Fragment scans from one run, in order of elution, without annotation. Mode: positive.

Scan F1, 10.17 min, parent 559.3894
strong (>30%): 559.3819
medium (5-30%): 87.0419 104.1086 124.0873 140.0456 215.1488 264.2619 274.1870 283.2581 357.2379 375.2968 469.3059 489.3408 494.2361 501.8139 512.3409 515.2760 515.3358 544.5084 557.3812 557.5311
weak (<5%): 273.1671

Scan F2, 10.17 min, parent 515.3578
strong (>30%): 84.0429 98.9826 154.9896 175.1427 257.2730 327.0102 348.1660 367.3324 411.2639 447.2906 470.3181 486.0635 493.8358 501.5146 511.6043 512.3647 513.3289

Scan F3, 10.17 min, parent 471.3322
strong (>30%): 471.3306
medium (5-30%): 138.0613 139.1101 156.9887 205.1048 289.8123 307.1134 427.0456 429.9991 468.5482 469.4162

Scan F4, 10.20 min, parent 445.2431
strong (>30%): 445.2400
medium (5-30%): 165.0960 175.0077 237.1093 276.9890 286.9829 299.1440 399.2342 438.1384 443.3242
weak (<5%): 90.9752 139.0767 225.0511 353.2359 381.2364 399.1852 400.2436

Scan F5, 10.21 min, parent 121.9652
strong (>30%): 121.9665 122.0971

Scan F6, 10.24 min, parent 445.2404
strong (>30%): 445.2412
medium (5-30%): 93.0678 221.1372 380.4306 399.1404 399.2391 443.2942 443.3349
weak (<5%): 246.0215 299.0631 387.1948 398.9829 401.2227 436.3119 442.6752

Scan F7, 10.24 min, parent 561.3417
strong (>30%): 559.3829
medium (5-30%): 121.0857 238.9270 282.2749 301.3698 310.3088 311.3206 443.2792 471.3361 510.5467 515.3172 516.3483 522.5070 559.5164
weak (<5%): 124.0870 177.1666 223.1462 369.3198 404.7805 517.3182 543.5217 544.4726

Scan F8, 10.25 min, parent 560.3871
strong (>30%): 479.3232 515.3305 557.3660 560.3893
medium (5-30%): 87.0412 105.0431 121.0981 263.2454 265.2453 298.3507 308.0711 312.2965 330.2346 346.9664 393.2653 446.3472 502.9142 516.3202 557.5483 557.5943 558.4233 558.5895

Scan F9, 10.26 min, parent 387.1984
strong (>30%): 387.1987
medium (5-30%): 136.9735 142.1660 175.9510 338.3507 341.1931 371.2231 385.1897 385.2514 385.3431
weak (<5%): 209.1506 344.7042 368.3974 385.3018

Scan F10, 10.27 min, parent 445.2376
strong (>30%): 443.3336 445.2427
medium (5-30%): 132.1016 187.0214 203.1834 399.2323 400.2386 443.0166 443.3007

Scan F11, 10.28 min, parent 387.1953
strong (>30%): 387.2001
medium (5-30%): 81.0714 95.0843 109.0633 221.1401 321.1286 341.1975 385.2164 385.2553
weak (<5%): 337.1653 341.9646 342.1860 371.2267 372.2358 383.7489 384.7934 385.2059

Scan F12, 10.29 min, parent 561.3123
strong (>30%): 559.3802
medium (5-30%): 129.0906 133.0859 183.0559 226.9576 251.0462 275.1672 277.2309 282.2955 286.2334 394.2974 435.3663 457.2848 480.9851 501.0988 515.3137 545.5192 557.2635 558.3350 559.1313 559.3155 559.5115

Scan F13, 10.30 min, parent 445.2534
strong (>30%): 341.1880 399.2323 443.2952 443.3434
medium (5-30%): 126.1312 237.2948 248.0654 299.1396 343.2049 357.1906 391.6963 400.2347 423.0929 442.4409

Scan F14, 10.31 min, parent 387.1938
strong (>30%): 387.1970
medium (5-30%): 177.9256 341.1872 385.0265 385.2484
weak (<5%): 90.9731 133.0837 177.1108 340.3313 340.8438 342.1993 385.3412

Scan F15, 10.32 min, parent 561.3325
strong (>30%): 559.3828
medium (5-30%): 158.9696 282.2802 389.0188 515.3134 545.4583 559.2917 559.5092
weak (<5%): 143.0714 168.0765 311.3174 354.8126 357.2303 396.9665 415.2728 503.3642 514.3664 516.3229

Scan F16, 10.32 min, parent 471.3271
strong (>30%): 471.3264
medium (5-30%): 337.2202 392.1859 437.4408 468.3226 468.3747 468.4200 468.5350 468.8129 469.3214
weak (<5%): 89.0575

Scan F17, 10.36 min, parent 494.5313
strong (>30%): 494.5287
medium (5-30%): 87.0428 256.2786 285.2963 492.5798
weak (<5%): 116.9922 155.0647 242.2480 267.1811 308.8275 329.1578 383.7912 414.8082 417.1962 429.0083 437.2758 449.3157 450.9966 453.4805 457.3315 480.4036

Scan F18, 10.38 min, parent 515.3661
strong (>30%): 135.0921 261.0865 273.8852 283.2701 339.1074 413.2951 471.2587 474.5343 512.3954 513.3864 513.4977

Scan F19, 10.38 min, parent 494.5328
strong (>30%): 494.5339
medium (5-30%): 98.9841 127.1555 158.9706 199.1319 203.1331 203.9257 229.2143 267.1688 289.1604 314.2970 364.1785 435.2807 436.3540 437.1858
weak (<5%): 119.0847 198.8796 318.7877 322.8276 354.9600 451.2166 492.5027

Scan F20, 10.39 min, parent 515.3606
strong (>30%): 175.0405 195.1079 251.0395 366.1216 391.3954 411.2778 446.9254 475.2839 479.3037 494.5448 512.2419 512.3774 512.4786 512.5210 513.3279 513.4028 513.5191

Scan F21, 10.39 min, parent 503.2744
strong (>30%): 457.2756
medium (5-30%): 87.0554 167.1122 168.9783 209.0813 245.0638 380.4310 399.2249 411.2629 433.2040 437.1917 455.9810 458.3083 501.3185

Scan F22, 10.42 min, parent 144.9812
strong (>30%): 121.9658
medium (5-30%): 131.9612 144.9830

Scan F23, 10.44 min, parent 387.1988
strong (>30%): 387.1988
medium (5-30%): 341.1875 385.1999 385.2494 385.2843
weak (<5%): 76.9976 250.9139 305.1585 335.0967 368.3821

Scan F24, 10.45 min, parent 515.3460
strong (>30%): 98.9839 158.9612 177.1095 187.1155 231.1046 253.0304 271.1016 277.3085 278.7845 283.2453 283.2637 314.9122 341.3078 388.3478 428.3843 435.3598 455.0694 457.3391 459.4006 508.8255 512.9851 513.3391

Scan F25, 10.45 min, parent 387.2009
strong (>30%): 387.1992
medium (5-30%): 119.9744 221.0524 241.1952 341.1903 342.1920 385.2873
weak (<5%): 89.0603 174.9930 327.2140 332.8481 339.3407 359.1894 363.0422 385.1090 385.3405

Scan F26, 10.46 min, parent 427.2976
strong (>30%): 427.3006
medium (5-30%): 425.1997
weak (<5%): 80.9464 90.9729 108.9860 199.0375 239.1510 251.1190 367.2865 403.2316 403.8063 408.7982 409.3301 424.9874

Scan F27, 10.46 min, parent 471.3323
strong (>30%): 471.3318
medium (5-30%): 133.1013 419.3951 427.2656 469.3059
weak (<5%): 96.0854 149.1335 288.1357 302.9581 303.1361 307.1052 380.3218 409.1934 414.2918 468.4393 469.3745

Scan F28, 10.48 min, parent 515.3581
strong (>30%): 515.3549
medium (5-30%): 98.9848 111.1193 139.0730 251.0300 255.8913 256.2516 277.0179 393.8524 433.1889 454.9885 489.6654 513.3035
weak (<5%): 411.2788 467.3473

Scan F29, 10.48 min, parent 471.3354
strong (>30%): 471.3321
medium (5-30%): 379.3219 411.2265 469.3665
weak (<5%): 427.2904

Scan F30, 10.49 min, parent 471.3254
strong (>30%): 133.0886 133.9785 163.1448 173.8728 176.1241 205.1287 214.0467 349.2025 363.1750 400.2666 404.4098 415.2711 425.2953 468.2956 468.3641 469.2058 469.3163

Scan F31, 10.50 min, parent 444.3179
strong (>30%): 81.0656 399.2430 400.2370
medium (5-30%): 284.2642 311.1823 312.1826 326.1559 338.9866 341.1031 341.1933 379.0183 441.3099 442.2780 442.7155

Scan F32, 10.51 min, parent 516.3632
strong (>30%): 516.3676
medium (5-30%): 244.1125 347.1377 358.3527 367.2878 380.0040 432.9565 449.3141 451.0833 513.3787 514.3553 514.5175

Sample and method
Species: Homo sapiens
MS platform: maXis
Study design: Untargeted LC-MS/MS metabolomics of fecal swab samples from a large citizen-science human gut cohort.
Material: feces
Extract: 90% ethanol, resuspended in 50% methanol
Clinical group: unhealthy (not otherwise specified)
Dataset: AmericanGut3K dataset
